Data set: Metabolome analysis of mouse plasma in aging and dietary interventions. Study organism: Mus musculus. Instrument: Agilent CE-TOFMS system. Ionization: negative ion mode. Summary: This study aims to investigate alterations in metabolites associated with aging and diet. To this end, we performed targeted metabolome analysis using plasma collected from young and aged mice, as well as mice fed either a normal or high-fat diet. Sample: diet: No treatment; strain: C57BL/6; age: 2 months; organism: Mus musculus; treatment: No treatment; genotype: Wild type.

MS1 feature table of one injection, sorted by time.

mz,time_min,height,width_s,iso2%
62.122,16.70,1.4e3,4,-
119.721,16.72,1.1e4,5,-
121.998,16.73,1.5e3,9,-
121.220,16.74,2.5e3,7,-
118.895,16.74,1.9e3,5,-
121.959,16.74,1.5e3,10,-
58.883,16.75,4.4e3,6,-
77.023,16.75,2.2e3,6,-
123.990,16.75,1.8e3,4,-
120.517,16.76,4.5e3,4,-
96.969,16.76,1.5e3,14,-
58.714,16.77,4.4e3,8,-
61.090,16.77,3.3e3,10,-
61.637,16.77,1.6e3,5,-
155.004,16.77,1.5e3,27,-
60.093,16.78,1.1e4,12,-
120.409,16.78,4.8e3,4,-
58.634,16.80,4.1e3,9,-
134.047,16.80,2.2e3,5,-
61.509,16.80,2.0e3,4,-
61.491,16.80,1.9e3,5,-
121.176,16.81,2.8e3,6,-
59.983,16.82,1.3e4,25,-
121.650,16.82,1.7e3,5,-
118.022,16.83,1.9e3,5,-
120.307,16.84,5.6e3,5,-
121.253,16.84,2.4e3,7,-
62.024,16.86,2.3e3,5,-
61.719,16.86,1.7e3,7,-
61.117,16.87,2.8e3,5,-
62.049,16.87,1.5e3,4,-
60.650,16.88,3.5e3,5,-
123.990,16.88,1.9e3,5,-
121.946,16.88,1.4e3,5,-
58.598,16.90,3.6e3,6,-
58.972,16.91,4.4e3,4,-
120.722,16.91,3.3e3,5,-
121.215,16.91,2.5e3,7,-
119.982,16.92,7.2e3,5,-
61.245,16.92,2.4e3,11,-
